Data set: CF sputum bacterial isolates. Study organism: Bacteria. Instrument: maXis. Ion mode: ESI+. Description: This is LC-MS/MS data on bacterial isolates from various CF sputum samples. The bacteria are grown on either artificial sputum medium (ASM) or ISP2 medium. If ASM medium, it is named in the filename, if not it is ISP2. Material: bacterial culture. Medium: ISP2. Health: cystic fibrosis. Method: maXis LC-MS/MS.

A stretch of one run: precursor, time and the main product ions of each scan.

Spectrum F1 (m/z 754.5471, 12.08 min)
strong (>30%): 712.496 712.379 711.488 710.386 591.520 288.193 275.183 259.235 195.109 164.002

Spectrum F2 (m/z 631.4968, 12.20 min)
strong (>30%): 471.446 466.946 343.165 301.211 288.189 265.961 177.164 159.136 158.963 146.114

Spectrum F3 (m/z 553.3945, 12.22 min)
strong (>30%): 550.627 313.178
medium (5-30%): 501.358 341.019 308.258 241.100 223.128 220.249 171.096 133.061

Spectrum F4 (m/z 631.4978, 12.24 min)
strong (>30%): 631.489
medium (5-30%): 628.904 344.095 282.947 174.123 159.076 158.963 133.078 111.110 90.031

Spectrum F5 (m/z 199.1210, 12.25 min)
strong (>30%): 185.101 183.089 182.080 171.117 169.071 105.847 99.990
medium (5-30%): 178.142 158.095 96.930

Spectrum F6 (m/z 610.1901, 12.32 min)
strong (>30%): 355.136 299.117
medium (5-30%): 608.634 356.134 309.002 301.112 286.067 225.093 221.126 150.995

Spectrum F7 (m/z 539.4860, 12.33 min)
strong (>30%): 483.680 417.177 294.697 237.066 201.126 177.163 161.187 159.019 133.131 121.139

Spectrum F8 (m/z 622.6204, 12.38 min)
strong (>30%): 338.400 311.349
medium (5-30%): 417.821 405.344 336.954 175.983 133.101 123.131 97.114 97.077

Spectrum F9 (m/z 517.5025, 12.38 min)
strong (>30%): 406.146 404.149 403.151 260.212 226.990 141.145 137.145 121.112 111.146
medium (5-30%): 199.090

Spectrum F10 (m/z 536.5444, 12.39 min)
strong (>30%): 534.616 517.589 329.377 282.324 261.313 247.287 155.167 149.154 135.136 95.103

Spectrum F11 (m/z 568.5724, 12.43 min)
strong (>30%): 297.088 288.303 282.055 278.065 227.031 199.061 191.200 141.139 133.129 130.033

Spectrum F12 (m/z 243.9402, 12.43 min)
strong (>30%): 242.281 216.243 215.162 190.191 174.147 159.119 156.148 144.041 108.001 91.036

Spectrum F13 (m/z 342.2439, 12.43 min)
strong (>30%): 340.335 339.310 326.232 189.139 175.126 174.931 174.122 153.035 146.110 130.031

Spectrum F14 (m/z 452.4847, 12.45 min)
strong (>30%): 449.457 385.325 368.375 348.306 286.292 260.262 248.064 182.216 182.024 110.096

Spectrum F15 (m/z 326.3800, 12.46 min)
strong (>30%): 309.242 293.277 279.707 233.044 217.184 188.142 182.094 175.126 170.888 159.029

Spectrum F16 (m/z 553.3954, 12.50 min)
strong (>30%): 551.539 550.834 452.652 355.200 313.297 286.283 263.294
medium (5-30%): 537.505 439.009 287.286

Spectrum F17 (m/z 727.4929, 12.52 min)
strong (>30%): 725.966 706.770 685.685 591.757 555.611 464.477 359.445 344.066 308.270 274.280

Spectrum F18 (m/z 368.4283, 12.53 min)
strong (>30%): 366.264 353.314 339.273 269.168 209.128 200.195 197.126 192.129 174.111 167.091

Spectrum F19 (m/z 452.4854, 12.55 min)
strong (>30%): 450.457 450.375 370.187 286.316 260.265 212.213 171.061 167.092 164.068 122.136

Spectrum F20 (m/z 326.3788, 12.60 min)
strong (>30%): 311.270 300.123 271.303 263.293 263.012 252.290 242.112 167.169 121.026 46.911

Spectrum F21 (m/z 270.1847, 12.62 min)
strong (>30%): 186.149 186.115 185.145 184.134 172.128 159.116
medium (5-30%): 189.130 183.184 172.177 158.110

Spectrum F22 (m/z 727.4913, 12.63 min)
strong (>30%): 693.805 591.740 282.195 253.187 224.211 207.167 199.194 186.186 107.116 80.934

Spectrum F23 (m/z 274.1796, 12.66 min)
strong (>30%): 188.126 176.118 175.113
medium (5-30%): 272.283 272.244 189.137 186.111 160.114 159.111 147.110

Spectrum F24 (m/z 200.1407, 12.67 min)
strong (>30%): 186.178 185.168 184.158 171.147 169.123 167.121 146.103
medium (5-30%): 188.190 168.127 161.157

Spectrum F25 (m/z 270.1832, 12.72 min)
strong (>30%): 186.109 185.135 184.133 172.123 160.117 159.112 146.098
medium (5-30%): 188.129 185.899 121.063

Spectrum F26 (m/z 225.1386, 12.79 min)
strong (>30%): 223.194 210.177 209.178 208.170 197.181 196.168 186.172 179.112 157.119 79.876

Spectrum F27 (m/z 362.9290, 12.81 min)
strong (>30%): 159.008 149.061
medium (5-30%): 361.267 348.280 318.242 237.185 232.040 227.021 160.006 130.025

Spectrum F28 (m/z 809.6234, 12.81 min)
strong (>30%): 495.507 381.270 325.196 308.180 307.175 285.182 279.170 263.174 235.165 184.128

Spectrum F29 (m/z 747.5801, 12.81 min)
strong (>30%): 745.796 709.610 619.716 504.678 360.345 267.251 259.293 255.729 211.165 161.158

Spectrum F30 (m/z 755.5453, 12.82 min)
strong (>30%): 713.735 711.723 620.723 619.721 613.711 455.462 260.242 236.197 164.055 121.002

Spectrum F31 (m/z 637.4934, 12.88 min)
strong (>30%): 397.401 313.277
medium (5-30%): 398.393 347.397 315.291 311.388 176.974 173.159 130.031 125.054

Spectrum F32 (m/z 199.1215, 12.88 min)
strong (>30%): 197.164 196.170 185.169 184.159 183.150 182.140 171.154 170.146 169.125 168.126

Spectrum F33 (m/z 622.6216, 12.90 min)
strong (>30%): 620.616 553.581 437.352 417.385 319.280 271.055 217.173 177.168 166.140 133.123

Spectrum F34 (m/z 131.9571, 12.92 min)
strong (>30%): 118.095 117.090 93.066

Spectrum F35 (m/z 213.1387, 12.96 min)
strong (>30%): 200.155 199.153 198.141 197.139 196.130 184.120 183.113 182.117 167.094 158.114

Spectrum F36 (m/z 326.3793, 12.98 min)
strong (>30%): 324.314 324.298 324.265 289.258 279.917 252.307 190.151 174.071 147.080 135.973

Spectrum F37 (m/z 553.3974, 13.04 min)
strong (>30%): 551.620 550.623 316.179 315.172 313.177 271.079 263.189 252.270 177.110 115.084

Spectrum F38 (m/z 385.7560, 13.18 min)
strong (>30%): 384.201 353.226 345.424 340.868 338.115 329.175 324.310 235.141 228.974 154.937

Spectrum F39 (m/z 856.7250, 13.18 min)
strong (>30%): 184.067
medium (5-30%): 856.712 854.700 853.675 553.303 307.144 267.924 245.915 185.071 90.010

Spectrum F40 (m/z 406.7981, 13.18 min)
strong (>30%): 400.918 397.024 357.225 341.228 339.219 325.285 274.088 263.152 182.010 115.956

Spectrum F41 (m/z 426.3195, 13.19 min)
strong (>30%): 426.314 417.819 417.311 357.214 339.211 338.792 307.202 292.688 264.267 232.922

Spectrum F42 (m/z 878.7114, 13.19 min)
strong (>30%): 184.068
medium (5-30%): 878.711 876.683 823.251 491.188 469.175 335.155 327.924 203.175 130.997

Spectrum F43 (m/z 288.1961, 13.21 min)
strong (>30%): 186.048 176.063 175.057
medium (5-30%): 286.179 189.073 188.065 187.053 174.047 156.883 147.059

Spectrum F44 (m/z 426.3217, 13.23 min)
strong (>30%): 426.318 418.315
medium (5-30%): 409.347 378.896 348.150 322.135 313.692 285.183 258.036 197.973

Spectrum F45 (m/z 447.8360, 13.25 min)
strong (>30%): 427.830 426.816 426.310 413.724 357.226 343.200 339.213 337.203 318.911 317.215

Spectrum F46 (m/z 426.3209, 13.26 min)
strong (>30%): 417.315 413.734 406.687 404.771 376.750 277.872 262.252 190.957 180.949 95.076

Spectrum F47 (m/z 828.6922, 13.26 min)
strong (>30%): 184.067
medium (5-30%): 826.674 741.722 687.621 666.770 654.553 496.274 356.902 309.939 274.091

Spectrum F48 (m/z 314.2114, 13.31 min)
strong (>30%): 284.153 271.879 251.913 225.882 218.869 216.925 188.068 185.910 175.053 111.068

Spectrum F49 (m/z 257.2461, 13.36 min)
strong (>30%): 188.065 186.046 185.926 175.060 147.060 146.053 143.080 142.058 125.040 116.061

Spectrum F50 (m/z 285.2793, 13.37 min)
strong (>30%): 186.050 175.056 113.052
medium (5-30%): 204.880 174.049 155.031 109.093 107.966 107.079 78.096

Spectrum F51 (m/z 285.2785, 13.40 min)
strong (>30%): 221.878 216.064 192.903 188.069 186.049 175.080 175.058 168.953 146.053 121.094

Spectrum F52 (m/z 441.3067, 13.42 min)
strong (>30%): 424.721 395.792 389.288 377.248 363.753 361.813 353.812 339.192 275.860 153.876

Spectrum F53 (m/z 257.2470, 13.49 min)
strong (>30%): 197.014 188.069 186.045 160.986 158.058 147.065 146.056 144.882 131.966 105.046

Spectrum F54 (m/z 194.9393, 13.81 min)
strong (>30%): 194.936 182.951 171.042 159.965 153.033 146.990 136.996 131.065 97.982 93.024
